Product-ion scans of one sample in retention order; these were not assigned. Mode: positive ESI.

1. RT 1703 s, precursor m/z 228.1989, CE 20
strong (>30%): 109.101 95.085 83.085 81.070 67.053
medium (5-30%): 175.147 97.101 69.069

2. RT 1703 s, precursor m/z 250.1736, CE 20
strong (>30%): 241.984 223.976

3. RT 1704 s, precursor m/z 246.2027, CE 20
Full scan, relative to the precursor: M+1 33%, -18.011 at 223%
strong (>30%): 246.204

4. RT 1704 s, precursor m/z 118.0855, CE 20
strong (>30%): 118.086

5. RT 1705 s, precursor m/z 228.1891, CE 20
strong (>30%): 109.101 95.085 81.070 67.053
medium (5-30%): 175.147 97.101 83.085 69.070

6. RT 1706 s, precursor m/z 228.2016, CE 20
strong (>30%): 109.100 95.085 83.085 81.070 67.053
medium (5-30%): 175.146 97.101 69.070

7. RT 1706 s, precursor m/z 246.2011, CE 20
strong (>30%): 88.076

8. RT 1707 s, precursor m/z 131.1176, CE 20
strong (>30%): 73.064

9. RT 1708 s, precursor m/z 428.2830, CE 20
strong (>30%): 393.239 313.273 155.008
medium (5-30%): 394.240 314.274

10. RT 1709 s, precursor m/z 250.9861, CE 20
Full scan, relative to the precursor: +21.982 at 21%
strong (>30%): 223.975

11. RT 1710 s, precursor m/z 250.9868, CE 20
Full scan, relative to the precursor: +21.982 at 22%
strong (>30%): 241.986 223.975 196.964

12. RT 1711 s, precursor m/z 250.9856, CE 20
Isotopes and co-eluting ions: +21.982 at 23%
strong (>30%): 250.987 241.986 223.974 196.965

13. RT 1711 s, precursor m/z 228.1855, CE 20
strong (>30%): 109.101 95.085 83.085 81.070 67.054

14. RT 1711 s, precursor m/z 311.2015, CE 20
strong (>30%): 311.201

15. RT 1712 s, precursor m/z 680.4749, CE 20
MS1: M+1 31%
strong (>30%): 664.458 663.453
medium (5-30%): 607.389

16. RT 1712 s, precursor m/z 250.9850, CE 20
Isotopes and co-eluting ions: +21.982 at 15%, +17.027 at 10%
strong (>30%): 241.987 223.975 196.964

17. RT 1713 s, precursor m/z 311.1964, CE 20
strong (>30%): 311.199 91.054

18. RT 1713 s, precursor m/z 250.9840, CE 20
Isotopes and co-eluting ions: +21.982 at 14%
strong (>30%): 250.987 241.986 223.974 196.964

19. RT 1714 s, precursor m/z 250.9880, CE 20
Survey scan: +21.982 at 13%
strong (>30%): 241.985 223.976 196.963

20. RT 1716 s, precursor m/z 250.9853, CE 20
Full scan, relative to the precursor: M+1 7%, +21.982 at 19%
strong (>30%): 241.985 223.975 196.965

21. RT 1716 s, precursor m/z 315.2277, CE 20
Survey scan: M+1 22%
strong (>30%): 315.230 91.054

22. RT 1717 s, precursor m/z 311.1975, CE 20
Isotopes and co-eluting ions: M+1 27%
strong (>30%): 311.200 91.053

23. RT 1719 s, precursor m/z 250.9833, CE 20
strong (>30%): 241.986 223.974 196.964

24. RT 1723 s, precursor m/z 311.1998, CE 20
strong (>30%): 311.201 91.053

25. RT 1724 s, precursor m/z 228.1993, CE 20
strong (>30%): 109.101 95.085 81.070

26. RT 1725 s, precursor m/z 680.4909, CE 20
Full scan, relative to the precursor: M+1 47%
strong (>30%): 664.458 663.455
medium (5-30%): 607.391

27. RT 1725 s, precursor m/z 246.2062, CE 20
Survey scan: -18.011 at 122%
strong (>30%): 246.204

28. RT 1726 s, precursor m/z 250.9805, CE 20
strong (>30%): 241.985 223.974

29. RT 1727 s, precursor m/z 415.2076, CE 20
strong (>30%): 119.084

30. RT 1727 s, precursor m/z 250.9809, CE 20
strong (>30%): 250.984 241.987 223.975

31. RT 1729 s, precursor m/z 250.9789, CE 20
strong (>30%): 241.988 223.976 196.964

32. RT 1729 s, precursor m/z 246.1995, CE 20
strong (>30%): 246.207

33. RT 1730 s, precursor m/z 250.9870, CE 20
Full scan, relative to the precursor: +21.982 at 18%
strong (>30%): 241.985 223.974

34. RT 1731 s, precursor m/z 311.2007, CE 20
strong (>30%): 311.199 91.054

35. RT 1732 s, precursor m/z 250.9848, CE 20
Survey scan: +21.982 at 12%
strong (>30%): 250.985 241.986 223.974 196.964

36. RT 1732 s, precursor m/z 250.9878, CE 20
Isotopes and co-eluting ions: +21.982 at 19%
strong (>30%): 250.986 241.985 223.976 196.965

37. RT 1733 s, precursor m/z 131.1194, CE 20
strong (>30%): 73.064

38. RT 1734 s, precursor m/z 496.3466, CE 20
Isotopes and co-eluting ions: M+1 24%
strong (>30%): 184.071

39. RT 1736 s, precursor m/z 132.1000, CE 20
strong (>30%): 73.064

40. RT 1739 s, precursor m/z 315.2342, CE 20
strong (>30%): 315.231 91.053

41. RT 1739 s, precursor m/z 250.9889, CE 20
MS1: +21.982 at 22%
strong (>30%): 250.986 241.986 223.975 196.964

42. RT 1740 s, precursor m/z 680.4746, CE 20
strong (>30%): 664.461 663.452

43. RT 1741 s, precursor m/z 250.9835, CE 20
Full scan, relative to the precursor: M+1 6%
strong (>30%): 250.984 241.987 223.976 196.965

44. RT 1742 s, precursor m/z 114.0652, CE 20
strong (>30%): 114.067

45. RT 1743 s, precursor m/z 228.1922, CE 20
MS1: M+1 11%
strong (>30%): 109.100 95.085 81.070 69.070 67.053

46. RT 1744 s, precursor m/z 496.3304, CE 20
strong (>30%): 184.071 104.107

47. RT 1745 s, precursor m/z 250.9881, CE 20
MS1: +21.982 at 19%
strong (>30%): 241.986 223.975 196.963

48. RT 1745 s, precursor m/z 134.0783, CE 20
strong (>30%): 73.065

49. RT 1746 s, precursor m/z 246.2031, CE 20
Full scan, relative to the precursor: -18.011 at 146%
strong (>30%): 246.206

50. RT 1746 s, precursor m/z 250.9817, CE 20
strong (>30%): 241.987 223.975 196.964

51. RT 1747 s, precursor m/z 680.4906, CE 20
strong (>30%): 664.459 663.452
medium (5-30%): 607.393

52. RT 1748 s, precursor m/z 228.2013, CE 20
strong (>30%): 109.100 95.085 81.069 67.053

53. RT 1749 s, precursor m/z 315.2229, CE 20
strong (>30%): 91.054

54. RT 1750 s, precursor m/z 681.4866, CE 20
strong (>30%): 664.455 663.455
medium (5-30%): 607.389

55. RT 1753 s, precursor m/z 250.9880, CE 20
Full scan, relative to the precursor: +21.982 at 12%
strong (>30%): 250.985 241.985 223.975 196.963

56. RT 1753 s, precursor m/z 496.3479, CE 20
strong (>30%): 184.071 104.108

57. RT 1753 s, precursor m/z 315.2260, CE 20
strong (>30%): 315.230 91.055

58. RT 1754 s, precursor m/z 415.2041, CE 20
strong (>30%): 119.084

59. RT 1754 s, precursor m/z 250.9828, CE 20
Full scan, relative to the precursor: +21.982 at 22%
strong (>30%): 241.985 223.974 196.964

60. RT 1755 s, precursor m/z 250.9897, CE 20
strong (>30%): 250.987 241.986 223.974 196.964

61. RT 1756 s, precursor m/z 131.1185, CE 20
strong (>30%): 73.064

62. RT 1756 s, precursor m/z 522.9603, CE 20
strong (>30%): 272.968

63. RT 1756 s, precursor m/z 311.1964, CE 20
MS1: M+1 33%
strong (>30%): 311.199 91.054

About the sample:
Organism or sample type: Homo sapiens
Acquired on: Bruker Impact II QqTOF
Clinical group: compensated NAFLD-related cirrhosis
Method: HILIC; SeQuant ZIC-pHILIC Column; Bruker Impact II QqTOF
Material: serum
Sample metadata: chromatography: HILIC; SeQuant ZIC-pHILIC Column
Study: Cirrhosis-related metabolomics study
Repository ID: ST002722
